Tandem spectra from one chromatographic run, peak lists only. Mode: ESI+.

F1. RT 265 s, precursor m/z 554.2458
148.005 <0.02>
311.110 <0.02>
484.252 <0.02>
500.215 <0.03>
518.219 <0.04>
520.277 <0.02>
536.240 <0.13>
537.236 <0.04>
538.245 <0.03>
554.247 <1.00>

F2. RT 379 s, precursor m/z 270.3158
86.098 <0.04>
124.999 <0.08>
136.931 <0.05>
139.030 <0.05>
154.942 <0.09>
162.944 <0.04>
184.074 <0.21>
186.221 <0.24>
240.096 <0.04>
270.315 <1.00>

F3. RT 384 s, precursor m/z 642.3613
106.065 <0.02>
122.059 <0.08>
123.062 <0.01>
134.061 <0.03>
140.070 <0.08>
152.070 <0.15>
153.074 <0.02>
170.079 <0.03>
184.075 <0.03>
188.091 <0.34>
189.095 <0.05>
206.103 <0.08>
220.038 <0.08>
224.112 <0.02>
250.050 <0.01>
265.258 <0.01>
276.064 <0.02>
286.992 <0.02>
294.075 <0.06>
339.289 <1.00>
340.294 <0.24>
341.294 <0.02>
437.207 <0.01>
463.217 <0.04>
540.309 <0.15>
541.311 <0.05>
558.319 <0.39>
559.322 <0.13>
560.325 <0.03>
570.322 <0.01>
588.329 <0.05>
589.338 <0.02>
606.342 <0.05>
607.344 <0.02>
624.351 <0.01>
642.358 <0.03>

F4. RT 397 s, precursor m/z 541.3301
86.096 <0.03>
104.108 <0.30>
146.982 <0.20>
184.074 <0.02>
221.016 <0.01>
339.289 <0.14>
340.294 <0.02>
361.269 <0.01>
397.295 <0.03>
441.238 <0.03>
485.264 <1.00>
486.266 <0.15>

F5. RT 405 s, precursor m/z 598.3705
86.097 <0.04>
104.108 <0.04>
123.038 <0.02>
146.981 <0.05>
162.944 <0.02>
184.074 <1.00>
185.078 <0.11>
186.077 <0.03>
222.092 <0.02>
240.104 <0.03>
253.140 <0.02>
296.127 <0.04>
313.271 <0.02>
341.303 <0.17>
342.308 <0.03>
397.288 <0.02>
419.279 <0.17>
420.282 <0.02>
441.230 <0.04>
478.330 <0.02>
532.342 <0.04>
543.270 <0.14>
598.372 <0.06>

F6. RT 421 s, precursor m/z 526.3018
86.096 <0.03>
104.107 <0.22>
105.110 <0.01>
125.000 <0.03>
166.063 <0.01>
184.073 <1.00>
185.077 <0.07>
258.110 <0.02>
341.305 <0.08>
342.309 <0.01>
447.290 <0.01>
465.235 <0.01>
506.358 <0.07>
507.363 <0.02>
524.371 <0.28>

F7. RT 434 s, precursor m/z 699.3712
86.099 <0.02>
97.105 <0.02>
99.043 <0.10>
111.118 <0.03>
137.057 <0.02>
155.010 <0.04>
173.077 <0.02>
184.074 <0.34>
185.074 <0.02>
226.953 <0.02>
267.269 <0.06>
268.274 <0.02>
341.304 <0.06>
395.314 <0.05>
397.091 <0.02>
439.341 <1.00>
440.346 <0.40>
441.350 <0.05>

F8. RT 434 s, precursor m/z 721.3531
99.042 <0.02>
124.998 <0.03>
158.963 <0.04>
184.073 <1.00>
185.079 <0.07>
186.074 <0.04>
265.006 <0.04>
283.020 <0.79>
284.020 <0.06>
439.342 <0.13>
440.348 <0.02>
443.255 <0.05>
461.326 <0.32>
462.327 <0.12>
478.329 <0.03>
479.326 <0.03>
605.307 <0.03>
700.417 <0.04>
718.435 <0.04>
721.352 <0.31>

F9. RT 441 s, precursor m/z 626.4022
121.063 <0.02>
125.001 <0.03>
139.073 <0.02>
184.074 <0.23>
186.082 <0.02>
205.982 <0.02>
245.943 <0.02>
283.017 <0.03>
331.956 <0.02>
334.953 <0.02>
341.303 <0.04>
395.975 <0.02>
415.981 <0.03>
439.339 <0.03>
440.362 <0.02>
447.308 <0.04>
457.000 <0.03>
478.989 <0.04>
540.014 <0.03>
541.013 <0.10>
559.014 <0.03>
571.305 <0.08>
622.025 <0.03>
623.032 <1.00>
624.034 <0.21>
624.319 <0.03>

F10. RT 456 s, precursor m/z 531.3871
123.040 <0.05>
137.052 <0.06>
325.214 <0.04>
337.205 <0.04>
489.284 <0.04>
531.385 <1.00>

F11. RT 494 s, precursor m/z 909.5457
86.098 <0.04>
123.041 <0.02>
146.980 <0.03>
184.074 <1.00>
185.079 <0.05>
186.079 <0.03>
203.055 <0.02>
203.180 <0.02>
226.953 <0.05>
265.008 <0.02>
283.019 <0.99>
284.023 <0.10>
339.293 <0.02>
341.304 <0.03>
443.256 <0.03>
597.483 <0.02>
622.402 <0.02>
623.319 <0.02>
625.283 <0.02>
627.539 <0.10>
628.541 <0.06>
629.555 <0.03>
649.512 <0.18>
650.514 <0.08>
651.527 <0.03>
717.457 <0.03>
725.557 <0.02>
746.453 <0.04>
747.468 <0.05>
748.463 <0.02>
780.548 <0.05>
781.566 <0.03>
783.570 <0.02>
906.567 <0.08>
907.577 <0.07>
909.545 <0.46>

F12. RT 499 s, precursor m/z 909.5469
184.073 <0.67>
185.077 <0.06>
186.075 <0.01>
200.953 <0.02>
203.053 <0.02>
222.092 <0.02>
226.951 <0.04>
283.019 <1.00>
284.023 <0.06>
285.025 <0.02>
294.945 <0.02>
301.026 <0.02>
341.305 <0.05>
342.308 <0.02>
575.498 <0.02>
598.494 <0.01>
603.535 <0.02>
622.409 <0.03>
623.407 <0.02>
627.537 <0.09>
628.536 <0.05>
629.544 <0.02>
649.517 <0.18>
650.520 <0.07>
667.533 <0.02>
721.487 <0.02>
746.450 <0.03>
747.464 <0.03>
780.552 <0.07>
781.551 <0.04>
782.566 <0.03>
906.522 <0.02>
906.576 <0.04>
907.513 <0.01>
907.563 <0.04>
909.543 <0.30>

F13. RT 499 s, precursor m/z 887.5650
95.086 <0.02>
105.071 <0.02>
107.084 <0.04>
109.102 <0.02>
111.115 <0.02>
146.984 <0.04>
159.116 <0.03>
184.074 <0.84>
185.077 <0.04>
189.163 <0.02>
203.182 <0.04>
226.956 <0.02>
241.198 <0.02>
269.228 <0.04>
283.022 <0.05>
285.282 <0.03>
318.112 <0.02>
339.291 <0.02>
341.305 <0.54>
342.309 <0.09>
344.868 <0.02>
395.314 <0.05>
478.343 <0.02>
502.339 <0.03>
504.357 <0.02>
625.519 <0.03>
626.533 <0.02>
627.533 <1.00>
628.537 <0.43>
629.539 <0.11>
630.552 <0.05>
720.424 <0.02>
780.553 <0.04>
825.460 <0.02>
884.583 <0.02>
887.558 <0.04>

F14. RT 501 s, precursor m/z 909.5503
86.096 <0.02>
121.101 <0.01>
123.114 <0.02>
146.985 <0.02>
184.073 <1.00>
185.078 <0.09>
186.077 <0.02>
203.056 <0.02>
203.181 <0.01>
283.019 <0.94>
284.023 <0.10>
301.027 <0.01>
305.981 <0.03>
341.125 <0.01>
341.304 <0.03>
342.311 <0.02>
579.431 <0.02>
622.434 <0.02>
627.539 <0.09>
628.544 <0.04>
629.544 <0.02>
647.499 <0.02>
649.517 <0.18>
650.524 <0.05>
667.531 <0.02>
668.519 <0.01>
717.455 <0.03>
718.459 <0.02>
746.456 <0.07>
747.474 <0.03>
748.468 <0.02>
760.478 <0.02>
780.561 <0.03>
906.569 <0.06>
907.574 <0.05>
909.544 <0.31>

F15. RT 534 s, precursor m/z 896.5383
86.097 <0.09>
146.981 <0.15>
184.073 <0.41>
185.074 <0.02>
200.952 <0.02>
226.952 <0.05>
324.998 <0.03>
352.909 <0.02>
437.203 <0.02>
478.335 <0.02>
501.321 <0.02>
550.331 <0.02>
623.507 <0.05>
624.509 <0.03>
627.536 <0.02>
645.488 <0.36>
646.488 <0.20>
647.485 <0.03>
662.409 <0.04>
713.489 <0.02>
732.445 <0.03>
757.565 <0.02>
769.479 <0.47>
770.485 <0.26>
771.479 <0.07>
772.485 <0.03>
780.537 <0.02>
828.553 <1.00>
829.555 <0.49>
830.562 <0.12>
832.585 <0.06>
833.570 <0.04>
837.477 <0.04>
838.549 <0.02>
893.524 <0.02>
896.550 <0.07>

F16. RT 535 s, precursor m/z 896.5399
86.096 <0.05>
123.040 <0.03>
146.981 <0.23>
158.964 <0.02>
184.073 <0.51>
185.074 <0.03>
222.086 <0.02>
226.952 <0.03>
325.003 <0.05>
478.327 <0.03>
500.320 <0.02>
556.876 <0.02>
623.500 <0.08>
624.504 <0.03>
645.486 <0.44>
646.487 <0.19>
647.488 <0.05>
662.394 <0.03>
756.549 <0.03>
769.476 <0.51>
770.484 <0.19>
771.480 <0.09>
777.456 <0.02>
780.555 <0.04>
808.597 <0.02>
828.389 <0.02>
828.551 <1.00>
829.550 <0.49>
830.552 <0.16>
831.565 <0.03>
832.583 <0.04>
833.608 <0.03>
836.491 <0.02>
837.487 <0.05>
838.507 <0.02>
894.537 <0.03>

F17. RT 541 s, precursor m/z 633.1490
123.042 <0.01>
158.965 <0.02>
181.084 <0.01>
184.073 <0.04>
195.097 <0.01>
223.063 <0.02>
226.045 <0.01>
226.952 <0.04>
269.000 <0.01>
295.151 <0.01>
299.054 <0.01>
301.067 <0.01>
355.070 <0.02>
356.067 <0.01>
357.067 <0.02>
358.066 <0.01>
373.100 <0.01>
449.290 <0.01>
633.150 <1.00>

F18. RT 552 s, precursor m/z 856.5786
86.096 <0.17>
131.086 <0.02>
146.981 <0.66>
147.117 <0.03>
184.073 <0.89>
185.074 <0.04>
200.952 <0.04>
226.955 <0.02>
378.916 <0.04>
467.246 <0.03>
471.309 <0.03>
506.362 <0.02>
513.234 <0.09>
514.242 <0.03>
595.304 <0.07>
649.518 <0.13>
650.524 <0.09>
651.537 <0.11>
652.542 <0.06>
653.543 <0.02>
654.372 <0.12>
671.500 <1.00>
672.502 <0.41>
673.518 <0.80>
674.520 <0.30>
675.529 <0.06>
676.527 <0.03>
677.483 <0.02>
795.492 <0.54>
796.498 <0.27>
797.507 <0.61>
798.511 <0.28>
799.509 <0.06>
801.469 <0.03>
854.563 <0.73>
856.578 <0.88>

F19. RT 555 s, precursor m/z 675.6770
95.086 <0.03>
97.103 <0.04>
107.086 <0.04>
109.099 <0.03>
111.080 <0.03>
111.117 <0.08>
114.090 <0.06>
121.102 <0.04>
122.108 <0.03>
125.097 <0.05>
125.131 <0.04>
135.117 <0.03>
137.133 <0.03>
142.122 <0.07>
163.147 <0.04>
184.074 <0.42>
193.083 <0.04>
195.176 <0.03>
197.077 <0.04>
198.186 <0.05>
200.953 <0.28>
212.197 <0.03>
219.211 <0.03>
226.213 <0.03>
226.951 <0.08>
237.110 <0.03>
253.104 <0.03>
268.266 <0.04>
303.305 <0.17>
321.316 <0.26>
322.322 <0.03>
336.930 <0.08>
338.342 <1.00>
339.144 <0.05>
339.344 <0.27>
340.351 <0.04>

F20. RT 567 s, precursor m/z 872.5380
86.096 <0.05>
146.982 <0.24>
158.963 <0.03>
184.073 <0.14>
200.954 <0.03>
226.954 <0.05>
295.157 <0.02>
311.257 <0.03>
313.277 <0.02>
326.898 <0.02>
336.926 <0.04>
489.230 <0.03>
526.333 <0.02>
573.487 <0.15>
574.493 <0.05>
597.489 <0.12>
598.498 <0.02>
599.501 <0.09>
600.507 <0.04>
621.485 <0.42>
622.489 <0.19>
623.498 <0.08>
625.516 <0.05>
745.481 <0.45>
746.483 <0.21>
747.479 <0.11>
748.494 <0.03>
749.508 <0.05>
750.511 <0.03>
804.551 <1.00>
805.555 <0.54>
806.559 <0.21>
807.565 <0.04>
808.585 <0.12>
809.586 <0.07>
872.541 <0.02>

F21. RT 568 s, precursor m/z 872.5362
86.095 <0.05>
146.982 <0.26>
158.963 <0.02>
184.073 <0.14>
200.951 <0.04>
226.954 <0.05>
311.258 <0.02>
313.279 <0.03>
336.925 <0.02>
489.238 <0.03>
526.327 <0.02>
573.488 <0.09>
574.491 <0.03>
597.488 <0.06>
598.491 <0.03>
598.855 <0.02>
599.499 <0.06>
600.500 <0.03>
621.484 <0.44>
622.492 <0.19>
623.499 <0.03>
624.500 <0.02>
625.517 <0.03>
745.478 <0.41>
746.484 <0.24>
747.488 <0.10>
749.513 <0.05>
750.512 <0.02>
804.551 <1.00>
805.554 <0.58>
806.475 <0.03>
806.561 <0.21>
807.563 <0.09>
808.581 <0.12>
809.584 <0.07>
812.521 <0.02>

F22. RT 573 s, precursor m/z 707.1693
86.097 <0.03>
90.976 <0.05>
123.043 <0.06>
137.058 <0.03>
158.963 <0.04>
184.073 <1.00>
185.077 <0.04>
200.953 <0.16>
216.920 <0.06>
226.952 <0.11>
237.109 <0.07>
253.099 <0.03>
336.924 <0.07>
437.208 <0.05>
643.532 <0.15>
691.603 <0.04>
704.390 <0.05>
704.441 <0.03>
705.336 <0.04>
705.471 <0.04>
707.169 <0.73>

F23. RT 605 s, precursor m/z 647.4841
123.040 <0.06>
139.039 <0.03>
158.965 <0.07>
181.086 <0.04>
184.073 <0.07>
200.951 <0.10>
209.118 <0.04>
211.057 <0.07>
223.128 <0.05>
226.953 <0.04>
247.130 <0.06>
262.250 <0.03>
267.117 <0.04>
303.156 <0.10>
307.153 <0.04>
309.162 <0.05>
313.274 <0.04>
317.207 <0.06>
335.222 <0.05>
336.223 <0.03>
373.235 <0.04>
375.177 <0.04>
391.246 <0.09>
407.275 <0.08>
463.335 <0.03>
508.376 <0.03>
531.398 <0.04>
559.398 <1.00>
560.401 <0.28>
561.397 <0.06>
562.408 <0.03>
629.473 <0.10>
630.488 <0.06>
644.510 <0.05>
645.455 <0.03>
647.485 <0.18>

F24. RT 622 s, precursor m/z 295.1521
90.977 <1.00>
123.042 <0.07>
158.963 <0.28>
165.090 <0.04>
179.066 <0.09>
221.117 <0.05>
226.952 <0.08>
235.092 <0.05>
235.133 <0.06>
237.110 <0.23>
293.137 <0.06>
293.170 <0.04>

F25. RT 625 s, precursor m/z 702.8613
90.974 <0.04>
123.044 <0.02>
137.057 <0.02>
158.964 <0.18>
162.997 <0.01>
200.951 <0.07>
216.921 <0.05>
223.085 <0.01>
226.952 <1.00>
227.954 <0.02>
228.958 <0.02>
230.981 <0.01>
243.940 <0.01>
281.134 <0.02>
293.139 <0.02>
294.943 <0.08>
321.171 <0.01>
339.145 <0.01>
362.926 <0.13>
363.928 <0.03>
368.879 <0.01>
413.171 <0.01>
430.913 <0.08>
483.231 <0.02>
498.898 <0.01>
571.281 <0.01>
635.457 <0.02>
645.371 <0.02>
646.368 <0.02>
671.386 <0.12>
672.387 <0.07>
673.397 <0.03>
685.396 <0.05>
699.416 <0.02>
700.431 <0.02>
700.568 <0.01>

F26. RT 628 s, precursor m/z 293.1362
90.977 <1.00>
123.037 <0.05>
158.964 <0.43>
179.068 <0.15>
181.082 <0.06>
221.114 <0.05>
223.094 <0.05>
226.952 <0.08>
235.093 <0.09>
235.130 <0.06>
237.109 <0.15>

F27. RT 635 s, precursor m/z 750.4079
146.982 <0.01>
158.965 <0.03>
200.952 <0.01>
216.924 <0.05>
218.921 <0.02>
226.951 <0.08>
352.904 <0.01>
693.348 <0.02>
694.358 <0.01>
709.380 <1.00>
710.384 <0.49>
711.379 <0.57>
712.382 <0.21>
713.384 <0.04>

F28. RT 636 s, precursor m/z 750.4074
158.964 <0.01>
200.950 <0.02>
216.923 <0.04>
226.951 <0.05>
693.350 <0.02>
695.352 <0.01>
709.381 <1.00>
710.383 <0.48>
711.380 <0.52>
712.383 <0.20>
713.386 <0.03>

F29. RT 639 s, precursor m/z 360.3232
90.976 <1.00>
158.965 <0.58>
165.093 <0.05>
226.951 <0.30>
295.114 <0.05>
305.209 <0.05>

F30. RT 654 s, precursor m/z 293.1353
90.977 <1.00>
123.041 <0.06>
158.964 <0.41>
179.069 <0.14>
226.952 <0.15>
235.091 <0.03>
237.110 <0.14>
291.157 <0.09>

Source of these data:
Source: Mus musculus
MS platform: maXis
Preparation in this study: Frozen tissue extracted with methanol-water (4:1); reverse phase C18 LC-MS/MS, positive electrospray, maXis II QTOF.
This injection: sex: male; treatment: gavage of labeled Leu-CA; material: liver; latitude and longitude as deposited: 32.88 N, 117.23 W; method: C18 reverse phase, ESI positive, maXis II; extract: methanol-water (4:1); medium: normal chow
Title: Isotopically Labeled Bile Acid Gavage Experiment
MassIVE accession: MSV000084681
